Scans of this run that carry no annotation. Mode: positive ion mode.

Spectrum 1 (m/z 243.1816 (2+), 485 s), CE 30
strong (>30%): 102.0913 123.1165 193.1376 243.1831 302.1946
medium (5-30%): 57.0705 62.0606 70.0655 81.0702 84.0810 85.0650 86.0967 102.0550 114.0547 173.1221 180.0647 180.1009 193.6394 202.1064 215.1521 226.0696 303.1982 345.2365 424.3032
weak (<5%): 103.0946 128.1066 129.1017 164.6089

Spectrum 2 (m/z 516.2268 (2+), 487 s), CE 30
strong (>30%): 72.0812 121.0282 126.0546 167.0332 186.0748 187.1070 189.1228 197.0435 204.0857 274.0907 375.2223
medium (5-30%): 84.0446 96.8376 96.8440 138.0542 144.0647 159.1123 168.0652 172.0600 179.0332 196.0599 214.0696 215.0538 232.0805 256.0803 286.1753 292.1006 366.1371

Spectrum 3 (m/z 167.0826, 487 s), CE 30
strong (>30%): 121.0839
medium (5-30%): 120.0805
weak (<5%): 132.0520

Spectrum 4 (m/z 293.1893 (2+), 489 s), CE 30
strong (>30%): 102.0913 123.1165 193.1377 202.1064 293.1893
medium (5-30%): 62.0606 81.0702 130.0495 143.0935 145.0490 193.6394 243.1455 302.1946 324.2152 345.2367
weak (<5%): 57.0705 72.0812 84.0446 84.0810 85.0650 124.1197 144.1014 203.1099 206.1454 243.6460 245.1481 247.1099 402.2105

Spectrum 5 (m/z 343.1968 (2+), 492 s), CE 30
strong (>30%): 123.1165 143.0935 202.1064 243.1453 343.1969
medium (5-30%): 70.0656 81.0702 84.0810 86.0966 116.0703 143.5951 145.0490 156.1012 162.0753 173.0915 203.1096 243.6469 245.1482 324.2150 402.2101 445.2521
weak (<5%): 58.0657 72.0813 184.1324 213.0860 228.1203 244.1476 256.1527

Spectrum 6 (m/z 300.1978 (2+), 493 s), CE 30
strong (>30%): 102.0913 123.1165 136.0612 143.0935 193.1377 202.1065 216.1221 300.1962
medium (5-30%): 57.0705 62.0606 70.0656 81.0702 84.0810 85.0651 116.0704 137.0657 158.1169 159.0645 169.0965 187.1068 193.6393 229.1535 245.1484 250.1531 302.1946 324.2148 345.2362 416.2263

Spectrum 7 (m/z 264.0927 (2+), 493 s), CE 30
strong (>30%): 84.0446 146.0957 179.0476 192.1009
medium (5-30%): 76.0219 76.0396 86.0966 98.0601 102.0913 103.0542 107.0490 120.0804 122.0710 123.1166 130.0495 131.0485 158.0607 161.0455 162.0212 193.1046 202.1063 209.5742 232.0736 232.5766 233.0578 241.0900 291.0617 308.0892

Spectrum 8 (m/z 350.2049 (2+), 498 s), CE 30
strong (>30%): 123.1165 143.0935 202.1064 216.1221 243.1454 250.1531 350.2057
medium (5-30%): 58.0657 70.0656 81.0702 84.0811 99.0441 102.0913 115.0389 143.5952 145.0489 156.1012 159.0646 162.0756 184.1324 203.1101 243.6469 245.1484 250.6549 324.2152 402.2107 416.2261 445.2534

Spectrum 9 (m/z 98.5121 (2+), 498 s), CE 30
strong (>30%): 81.0702
medium (5-30%): 55.0549 57.0341 70.0655 79.0546 87.0042 88.0044
weak (<5%): 53.0392 56.9654 71.0496 97.0097 100.0757 113.9635

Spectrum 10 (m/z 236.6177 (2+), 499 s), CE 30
strong (>30%): 150.0907 164.0924
medium (5-30%): 104.1070 118.0649 120.0567 121.0645 135.0799 161.0591 165.0964 166.0855 190.1218 207.0992 228.1044 228.6057 295.1499 321.1284
weak (<5%): 120.0806 131.0852 133.0642 151.0943 207.6006 214.1069

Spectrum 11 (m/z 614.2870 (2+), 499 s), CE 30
strong (>30%): 167.0332 274.0907 286.1747 357.2112 456.2794
medium (5-30%): 116.0704 121.0281 126.0546 138.0543 144.0650 159.1120 171.1120 179.0330 186.0754 187.1069 196.0595 197.0436 204.0858 214.0701 215.0541 232.0805 256.0800 275.0940 292.1013 339.2011 366.1371 438.2685 457.2821

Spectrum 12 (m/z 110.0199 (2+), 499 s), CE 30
strong (>30%): 87.0043 88.0044 97.0096
medium (5-30%): 55.0549 69.0704 77.9990 82.0654 86.5058 87.5060 96.0094 98.5121 99.5123 113.9636 115.9639 131.9738 133.9743
weak (<5%): 68.0500 78.9991 83.0494 106.0148 108.5173 116.9715

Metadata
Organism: Homo sapiens
Treatment: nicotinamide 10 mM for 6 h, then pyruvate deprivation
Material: colorectal cancer cells
Strain: RKO
Time: 72 h pyruvate deprivation
Method: positive mode, HSS T3 reversed phase
Genotype: SIRT3 knockdown (shSIRT3)
Data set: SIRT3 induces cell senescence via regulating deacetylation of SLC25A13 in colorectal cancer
